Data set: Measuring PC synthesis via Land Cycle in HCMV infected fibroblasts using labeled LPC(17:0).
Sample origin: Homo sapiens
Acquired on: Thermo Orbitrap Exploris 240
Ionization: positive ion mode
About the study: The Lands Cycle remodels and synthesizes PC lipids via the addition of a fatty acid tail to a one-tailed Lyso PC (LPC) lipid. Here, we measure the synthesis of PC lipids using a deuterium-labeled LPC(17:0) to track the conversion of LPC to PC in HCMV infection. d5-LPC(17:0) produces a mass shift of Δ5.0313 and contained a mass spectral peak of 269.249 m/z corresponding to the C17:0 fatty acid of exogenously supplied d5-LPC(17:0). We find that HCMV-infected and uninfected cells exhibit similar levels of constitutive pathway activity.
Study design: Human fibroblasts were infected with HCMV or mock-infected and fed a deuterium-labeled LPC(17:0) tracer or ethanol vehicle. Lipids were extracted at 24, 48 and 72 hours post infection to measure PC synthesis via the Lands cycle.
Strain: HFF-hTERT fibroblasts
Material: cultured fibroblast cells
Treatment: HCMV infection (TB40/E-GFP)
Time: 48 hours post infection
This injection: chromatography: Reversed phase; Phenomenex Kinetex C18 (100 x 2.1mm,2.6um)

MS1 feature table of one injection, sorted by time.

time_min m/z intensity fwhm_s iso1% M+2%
5.35 466.410 8.0e4 5 - -
5.35 597.337 7.4e4 4 - -
5.36 570.400 5.7e5 5 28 8
5.36 575.355 3.3e5 5 38 -
5.36 654.494 2.1e5 5 51 -
5.36 674.483 9.6e4 4 47 -
5.36 439.320 8.6e4 7 29 -
5.36 429.089 6.1e4 18 - -
5.36 466.329 5.3e4 7 - -
5.37 606.468 3.0e5 5 77 -
5.37 628.194 2.1e5 4 44 28
5.37 637.468 1.3e5 5 90 -
5.37 774.535 7.8e4 4 - -
5.37 525.462 6.9e4 5 - -
5.37 420.345 6.7e4 32 - -
5.37 473.431 6.2e4 3 - -
5.37 408.308 5.9e4 6 - -
5.37 599.536 5.6e4 7 - -
5.39 487.447 2.3e5 6 30 -
5.39 615.455 1.6e5 4 45 -
5.39 538.387 1.2e5 8 27 -
5.39 367.282 9.1e4 6 - -
5.39 1194.901 5.5e4 5 82 -
5.40 543.418 1.8e5 7 25 -
5.40 327.289 9.8e4 6 - -
5.40 422.384 5.3e4 5 - -
5.40 560.371 5.1e4 6 - -
5.42 722.496 1.9e5 7 42 -
5.42 593.442 1.3e5 6 55 -
5.42 439.339 1.3e5 6 32 -
5.42 419.237 1.2e5 5 35 -
5.42 690.470 1.1e5 7 49 -
5.43 328.321 1.6e5 6 22 -
5.43 380.352 6.9e4 19 - -
5.43 635.330 5.6e4 4 58 -
5.44 571.429 9.2e4 5 86 -
5.46 455.334 4.7e5 5 20 -
5.46 635.489 4.3e5 4 55 -
5.46 597.484 2.5e5 4 42 -
5.46 415.342 2.1e5 5 28 27
5.46 788.552 9.9e4 3 - -
5.46 619.465 5.8e4 4 - -
5.46 450.379 5.5e4 6 - -
5.46 361.331 5.1e4 5 - -
5.47 398.363 2.8e5 49 27 -
5.47 283.263 8.9e4 23 - -
5.47 549.416 7.7e4 5 - -
5.47 296.295 6.0e4 12 - -
5.47 888.603 5.2e4 3 62 -
5.48 265.253 1.2e5 7 - -
5.48 485.360 7.0e4 5 - -
5.48 337.271 5.2e4 3 - -
5.50 339.287 6.3e5 6 21 -
5.50 664.510 4.0e5 5 103 -
5.50 650.439 3.0e5 8 36 -
5.50 487.447 1.9e5 5 - -
5.50 527.403 5.9e4 4 64 -
5.51 397.292 1.7e5 7 25 -
5.51 317.305 1.6e5 5 26 -
5.51 309.279 6.0e4 9 - -
5.53 476.431 9.3e4 6 - -
5.53 427.339 8.3e4 3 - -
5.53 505.389 6.6e4 6 - -
5.54 315.232 2.9e5 6 26 -
5.54 402.394 1.5e5 12 26 -
5.54 530.420 1.1e5 10 33 -
5.54 902.619 9.0e4 3 - -
5.54 1002.671 8.9e4 3 - -
5.54 471.329 5.4e4 7 - -
5.54 428.373 5.0e4 5 - -
5.55 306.277 5.5e5 7 23 -
5.55 363.250 5.0e5 4 23 -
5.55 693.530 4.2e5 5 82 -
5.55 442.389 3.4e5 5 29 -
5.55 567.582 1.4e5 6 35 -
5.55 662.500 1.4e5 10 32 -
5.55 539.551 9.2e4 10 40 -
5.55 341.269 8.4e4 7 - -
5.55 948.718 5.2e4 3 - -
5.55 342.337 5.0e4 15 - -
5.57 400.342 2.5e5 5 - -
5.57 676.454 2.3e5 8 - -
5.57 295.194 1.8e5 7 - -
5.57 422.324 1.5e5 4 - -
5.57 431.169 1.1e5 7 - -
5.57 313.205 1.1e5 7 - -
5.57 710.496 8.9e4 9 - -
5.57 812.586 6.9e4 7 - -
5.57 311.294 6.3e4 36 - -
5.58 355.252 1.6e5 5 - -
5.58 641.404 1.1e5 3 - -
5.58 363.182 1.1e5 7 - -
5.58 551.435 1.1e5 4 - -
5.58 439.303 9.0e4 8 - -
5.58 709.593 6.6e4 5 - -
5.58 499.156 6.6e4 11 - -
5.58 462.266 5.3e4 6 - -
5.59 209.117 3.1e5 35 - -
5.59 213.185 1.2e5 4 - -
5.59 693.613 8.6e4 12 69 -
5.59 508.376 7.3e4 14 - -
5.59 301.211 6.6e4 6 - -
5.59 311.179 5.3e4 4 - -
5.61 406.297 5.0e5 5 21 75
5.61 486.432 4.7e5 5 25 -
5.61 741.639 4.3e5 4 - -
5.61 722.551 4.0e5 5 83 -
5.61 446.345 3.4e5 4 28 24
5.61 825.732 3.0e5 4 - -
5.61 449.341 2.8e5 5 21 -
5.61 343.320 2.5e5 5 - -
5.61 791.597 2.4e5 3 - -
5.61 421.309 2.2e5 5 32 50
5.61 423.268 2.1e5 5 - -
5.61 714.623 2.1e5 4 - -
5.61 746.594 1.9e5 4 - -
5.61 653.502 1.5e5 4 - -
5.61 485.436 1.3e5 4 - -
5.61 494.311 1.3e5 5 - -
5.61 721.489 1.2e5 3 - -
5.61 622.408 9.7e4 7 - -
5.61 677.457 9.6e4 9 - -
5.61 719.578 8.3e4 3 - -
5.61 384.328 8.2e4 5 - -
5.61 502.446 7.7e4 6 - -
5.61 493.348 7.5e4 4 - -
5.61 455.315 7.3e4 10 - -
5.61 768.576 7.1e4 3 - -
5.61 428.322 6.5e4 4 - -
5.61 436.355 5.6e4 11 - -
5.62 747.590 6.1e5 3 56 -
5.62 425.304 6.1e5 5 30 -
5.62 460.436 5.1e5 5 45 -
5.62 397.271 4.9e5 5 30 9
5.62 450.304 4.0e5 5 19 54
5.62 443.268 3.9e5 4 - -
5.62 769.572 3.3e5 3 35 -
5.62 773.586 3.3e5 4 43 -
5.62 767.635 2.9e5 4 57 -
5.62 444.385 2.8e5 5 36 -
5.62 428.279 2.7e5 6 - -
5.62 469.311 2.6e5 5 - -
5.62 812.713 2.5e5 3 58 -
5.62 249.258 2.4e5 5 - -
5.62 449.285 2.2e5 5 - -
5.62 468.315 2.1e5 4 - -
5.62 784.682 2.1e5 3 - -
5.62 772.591 2.0e5 3 - -
5.62 798.716 1.9e5 4 - -
5.62 424.308 1.9e5 4 - -
5.62 429.319 1.8e5 4 - -
5.62 764.605 1.8e5 3 - -
5.62 495.308 1.7e5 5 - -
5.62 384.316 1.7e5 5 - -
5.62 664.585 1.5e5 5 - -
5.62 445.349 1.5e5 3 - -
5.62 537.191 1.3e5 6 - -
5.62 465.250 1.3e5 5 - -
5.62 660.489 1.1e5 6 - -
5.62 516.293 1.1e5 4 - -
5.62 327.326 1.1e5 5 - -
5.62 852.725 1.1e5 3 - -
5.62 528.479 1.0e5 5 - -
5.62 801.575 1.0e5 3 - -
5.62 500.448 9.5e4 5 - -
5.62 783.611 9.5e4 4 - -
5.62 399.328 9.5e4 5 - -
5.62 415.358 9.5e4 5 - -
5.62 674.504 8.8e4 22 - -
5.62 425.174 8.7e4 13 - -
5.62 445.250 8.6e4 4 - -
5.62 708.480 8.0e4 5 - -
5.62 642.602 7.9e4 3 - -
5.62 418.389 7.8e4 5 - -
5.62 339.326 7.8e4 4 - -
5.62 225.196 6.0e4 12 - -
5.62 965.615 5.2e4 5 - -
5.62 449.273 5.2e4 6 - -
5.64 416.354 2.8e5 5 26 18
5.64 517.289 1.8e5 5 - -
5.64 483.347 1.4e5 31 - -
5.64 473.282 1.2e5 7 - -
5.64 511.255 1.2e5 5 - -
5.64 439.256 1.2e5 4 - -
5.64 568.191 1.0e5 5 - -
5.64 834.237 9.8e4 8 - -
5.64 498.400 8.9e4 9 - -
5.64 472.286 8.4e4 3 - -
5.64 624.420 8.2e4 6 - -
5.64 466.275 8.1e4 6 - -
5.64 465.316 6.7e4 4 - -
5.64 533.237 6.7e4 3 - -
5.64 437.324 6.2e4 21 - -
5.64 503.107 5.8e4 5 - -
5.65 310.310 3.9e5 5 31 -
5.65 751.572 2.9e5 5 112 -
5.65 539.478 1.8e5 4 51 -
5.65 383.331 8.1e4 5 - -
5.65 367.336 8.0e4 7 - -
5.65 492.426 7.9e4 12 - -
5.65 441.372 7.1e4 5 - -
5.65 816.639 6.4e4 7 - -
5.65 692.486 5.2e4 13 - -
5.65 570.457 5.2e4 4 - -
5.65 558.421 5.2e4 18 - -
5.65 405.210 5.1e4 15 - -
5.66 677.582 1.6e5 4 37 -
5.66 664.454 1.6e5 7 57 -
5.66 386.363 7.0e4 4 - -
5.66 539.551 6.5e4 7 - -
5.68 702.213 4.0e5 4 57 41
5.68 780.593 2.3e5 4 67 -
5.68 368.425 2.3e5 5 - -
5.68 324.326 1.0e5 8 - -
5.68 223.064 5.0e4 7 - -
5.69 458.420 1.9e5 7 34 -
5.69 825.676 1.8e5 5 51 -
5.69 772.613 6.2e4 4 - -
5.69 731.481 5.6e4 3 - -
5.70 314.342 1.7e5 4 - -
5.70 402.321 1.6e5 4 - -
5.70 682.546 1.1e5 3 - -
5.70 724.512 8.9e4 13 39 -
5.70 364.319 7.6e4 4 - -
5.70 363.253 5.8e4 10 - -
5.70 281.051 5.2e4 7 - -
5.72 411.308 1.3e5 7 - -
5.72 809.614 1.2e5 6 127 -
5.72 743.579 7.8e4 4 - -
5.72 490.447 6.2e4 6 - -
5.72 728.587 6.2e4 6 - -
5.73 331.321 3.6e5 5 22 -
5.73 394.347 1.8e5 9 32 -
5.73 738.489 6.6e4 4 113 -
5.73 379.299 6.4e4 3 - -
5.74 423.323 3.3e5 4 31 -
5.74 441.355 1.0e5 3 - -
5.76 883.718 1.5e5 6 41 -
5.76 838.634 9.0e4 3 95 -
5.76 502.462 6.3e4 4 - -
5.77 638.520 1.1e5 4 - -
5.77 494.360 6.9e4 5 - -
5.77 684.561 6.6e4 6 - -
5.79 625.515 2.1e5 3 32 -
5.79 941.760 7.3e4 4 62 -
5.80 867.655 6.3e4 4 83 -
5.80 440.302 5.5e4 21 - -
5.81 240.269 2.4e5 12 21 -
5.81 748.548 8.8e4 23 56 -
5.81 325.310 7.7e4 7 - -
5.81 719.629 7.4e4 7 - -
5.81 640.536 5.9e4 5 - -
5.83 336.326 8.0e4 20 - -
5.84 417.274 1.2e5 7 26 -
5.84 540.535 6.3e4 16 39 -
5.85 594.494 1.1e5 4 - -
5.87 298.310 2.6e5 4 18 -
5.87 553.494 1.5e5 4 - -
5.87 467.262 5.9e4 23 - -
5.87 807.550 5.1e4 6 - -
5.88 464.373 3.9e5 7 33 -
5.88 798.587 3.5e5 4 48 -
5.88 1169.714 1.9e5 4 51 27
5.88 537.192 1.1e5 4 - -
5.88 266.284 1.1e5 16 25 -
5.88 1191.696 7.9e4 3 94 -
5.88 474.379 7.9e4 19 - -
5.88 436.343 5.5e4 21 - -
5.90 490.389 4.0e5 6 26 -
5.90 429.240 3.8e5 7 26 -
5.90 435.322 2.9e5 7 30 -
5.90 261.148 1.2e5 10 - -
5.90 750.600 9.9e4 4 - -
5.90 495.488 9.4e4 4 - -
5.91 1356.799 2.6e5 3 73 33
5.91 472.436 2.3e5 7 34 -
5.91 393.297 1.8e5 5 - -
5.91 1378.782 1.3e5 3 73 45
5.91 700.885 1.2e5 3 72 -
5.91 425.324 1.0e5 6 - -
5.91 1373.827 9.7e4 3 80 -
5.91 819.558 8.1e4 4 - -
5.91 737.624 7.1e4 3 - -
5.91 259.190 6.8e4 6 - -
5.91 301.141 5.7e4 7 - -
5.91 783.574 5.0e4 7 - -
5.92 401.341 2.6e5 6 33 -
5.92 383.331 9.7e4 5 - -
5.92 423.323 5.8e4 4 - -
5.94 367.318 6.2e5 4 23 -
5.94 776.231 5.2e5 4 51 44
5.94 345.336 2.0e5 5 35 -
5.94 814.603 1.1e5 4 - -
5.94 476.394 1.0e5 7 35 -
5.94 566.441 7.7e4 3 - -
5.94 443.290 7.4e4 9 - -
5.95 571.397 3.2e5 4 27 -
5.95 414.430 1.6e5 6 32 -
5.95 550.468 1.0e5 3 - -
5.95 760.608 5.8e4 6 60 -
5.96 567.509 4.2e5 4 39 -
5.96 762.564 2.9e5 7 32 14
5.96 1197.684 2.0e5 3 65 -
5.96 642.210 1.6e5 3 - -
5.96 795.666 9.4e4 5 - -
5.96 599.346 9.1e4 3 - -
5.96 1201.698 7.7e4 3 - -
5.96 465.355 7.6e4 16 - -
5.98 489.313 3.2e5 16 43 -
5.98 540.426 9.7e4 4 - -
5.99 490.228 7.5e4 15 - -
6.01 962.676 1.8e5 5 59 -
6.01 254.284 1.8e5 11 - -
6.01 853.707 1.3e5 5 58 -
6.01 889.498 7.9e4 5 51 -
6.01 996.645 7.0e4 3 - -
6.01 386.272 6.7e4 22 - -
6.02 409.329 2.9e5 3 - -
6.02 967.632 1.5e5 6 75 20
6.02 387.347 1.4e5 4 - -
6.02 369.336 1.4e5 4 30 -
6.02 884.542 1.1e5 5 69 -
6.02 527.188 6.7e4 12 - -
6.02 751.602 5.7e4 7 - -
6.03 323.226 1.2e5 4 - -
6.03 383.283 1.1e5 4 - -
6.03 431.290 9.8e4 7 - -
6.03 372.347 9.5e4 5 - -
6.03 391.213 9.2e4 5 - -
6.03 329.243 7.9e4 6 - -
6.03 621.629 7.8e4 9 - -
6.03 455.349 5.6e4 3 - -
6.05 321.315 4.4e5 5 25 -
6.05 439.462 4.3e5 5 33 -
6.05 675.676 3.7e5 4 45 -
6.05 303.305 1.3e5 6 - -
6.05 459.200 1.2e5 5 - -
6.05 1392.797 9.0e4 3 - -
6.05 593.598 8.6e4 7 39 -
6.05 429.373 6.5e4 3 - -
6.05 397.415 6.3e4 3 - -
6.05 760.548 5.2e4 39 63 -
6.05 376.298 5.1e4 9 - -
6.06 878.779 1.4e5 5 61 -
6.06 506.441 1.3e5 4 - -
6.06 631.415 1.0e5 7 57 -
6.06 546.488 8.6e4 16 - -
6.06 911.749 7.6e4 5 - -
6.06 829.498 7.3e4 7 - -
6.07 791.562 6.9e4 30 - -
6.07 338.284 6.6e4 21 - -
6.07 648.405 6.0e4 4 - -
6.07 433.250 5.3e4 16 - -
6.09 579.402 6.3e5 5 29 7
6.09 614.535 5.0e5 6 - -
6.09 425.362 4.4e5 8 27 -
6.09 640.551 2.3e5 6 29 -
6.09 585.483 2.0e5 5 34 -
6.09 953.704 1.2e5 6 64 -
6.09 824.542 9.4e4 5 59 -
6.09 1103.867 7.8e4 3 - -
6.09 673.528 7.7e4 6 - -
6.09 621.386 6.1e4 5 - -
6.09 606.449 6.1e4 9 - -
6.09 385.347 5.7e4 10 - -
6.09 650.475 5.4e4 4 - -
6.10 1189.717 5.7e5 3 54 -
6.10 541.446 2.0e5 6 - -
6.10 1211.699 1.3e5 3 63 -
6.10 367.376 1.0e5 18 - -
6.10 792.575 9.9e4 8 - -
6.10 931.717 9.1e4 3 - -
6.10 1022.661 8.8e4 3 - -
6.10 821.637 7.2e4 3 - -
6.10 969.791 6.0e4 3 - -
6.11 776.579 3.5e5 8 51 13
6.11 492.389 9.8e4 9 - -
6.11 490.410 9.6e4 4 - -
6.11 590.433 7.6e4 16 - -
6.11 818.590 5.4e4 18 - -
6.11 819.593 5.0e4 8 - -
6.13 719.569 1.4e5 6 36 -
6.13 812.541 1.1e5 7 43 -
6.13 769.498 9.7e4 5 - -
6.13 764.543 7.8e4 5 - -
6.14 371.101 1.2e5 7 35 -
6.14 497.382 8.3e4 67 - -
6.14 355.070 8.1e4 24 - -
6.14 399.264 5.3e4 3 - -
6.14 791.480 5.2e4 5 - -
6.16 366.373 4.4e5 16 - -
6.16 447.383 5.8e4 3 - -
6.17 469.365 1.0e5 4 46 -
6.17 835.238 5.6e4 14 - -
6.17 887.691 5.4e4 4 - -
6.18 1227.757 5.7e5 4 66 25
6.18 1249.739 4.6e5 4 62 29
6.18 934.639 2.0e5 6 68 25
6.18 1244.784 7.6e4 4 73 -
6.18 326.342 7.3e4 3 - -
